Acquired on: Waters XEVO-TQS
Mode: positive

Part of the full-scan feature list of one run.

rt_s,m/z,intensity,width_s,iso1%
55,538.254,9.3e6,11,-
56,798.703,2.1e7,20,-
56,798.639,2.0e7,22,-
56,799.279,1.9e7,21,-
56,799.727,1.8e7,20,-
56,799.407,1.8e7,20,-
56,799.535,1.8e7,20,-
56,800.879,1.7e7,18,-
56,800.815,1.7e7,17,-
56,800.111,1.6e7,16,-
56,834.418,1.6e7,16,-
56,801.135,1.5e7,16,-
56,800.751,1.5e7,14,-
56,751.210,1.4e7,14,-
56,357.225,1.4e7,12,-
56,834.738,1.4e7,10,-
56,798.383,1.4e7,15,-
56,536.525,1.2e7,11,-
56,835.058,1.2e7,8,-
56,801.391,1.1e7,13,-
56,761.451,1.0e7,4,-
56,761.515,8.7e6,4,-
57,798.895,2.2e7,25,-
57,799.471,2.0e7,22,-
57,798.575,1.9e7,19,-
57,751.018,1.7e7,16,-
57,751.082,1.7e7,18,-
57,760.875,1.7e7,30,-
57,750.954,1.7e7,17,-
57,760.619,1.6e7,31,-
57,757.355,1.6e7,30,-
57,750.826,1.6e7,19,-
57,751.146,1.6e7,15,-
57,834.610,1.6e7,12,-
57,750.762,1.5e7,15,-
57,834.482,1.5e7,15,-
57,800.943,1.5e7,14,-
57,834.546,1.5e7,16,-
57,834.802,1.5e7,10,-
57,800.623,1.5e7,15,-
57,801.071,1.5e7,16,-
57,834.994,1.4e7,10,-
57,835.122,1.4e7,10,-
57,750.698,1.3e7,16,-
57,835.250,1.3e7,4,-
57,750.506,1.2e7,12,-
57,761.323,1.2e7,6,-
57,801.519,1.1e7,11,-
57,801.903,9.0e6,11,-
58,799.919,1.8e7,22,-
58,800.303,1.6e7,15,-
58,750.890,1.5e7,18,-
58,834.674,1.5e7,10,-
58,834.866,1.5e7,12,-
58,800.239,1.5e7,16,-
58,750.634,1.4e7,15,-
58,831.346,1.3e7,13,-
58,761.195,1.3e7,19,-
58,751.274,1.2e7,8,-
58,834.930,1.2e7,11,-
58,687.203,1.2e7,10,-
58,751.338,1.2e7,13,-
58,761.259,1.2e7,11,-
58,835.186,1.1e7,5,-
59,687.075,1.3e7,8,-
59,503.240,1.2e7,7,-
59,536.909,1.2e7,7,-
60,683.362,1.8e7,84,-
60,536.333,1.4e7,12,-
60,687.139,1.4e7,13,-
61,611.161,2.0e7,96,-
61,371.180,1.9e7,17,-
61,260.816,1.7e7,5,-
61,261.136,1.6e7,8,-
61,260.944,1.5e7,6,-
61,260.752,1.4e7,4,-
61,536.781,1.3e7,12,-
62,371.116,1.8e7,40,-
62,611.673,1.8e7,85,-
62,611.737,1.8e7,88,-
62,371.372,1.6e7,29,-
62,261.200,1.6e7,6,-
62,260.880,1.5e7,6,-
62,686.883,1.5e7,16,-
62,371.436,1.4e7,7,-
62,261.328,1.4e7,4,-
64,145.067,2.1e7,53,-
64,145.131,2.0e7,58,-
64,261.008,1.9e7,6,-
64,261.072,1.8e7,5,-
64,535.949,1.8e7,101,-
64,612.057,1.8e7,96,-
64,371.244,1.7e7,18,-
64,349.095,1.7e7,5,-
64,349.031,1.7e7,10,-
64,349.287,1.6e7,7,-
64,305.372,1.5e7,5,-
64,349.159,1.5e7,6,-
64,370.796,1.5e7,17,-
64,415.414,1.4e7,21,-
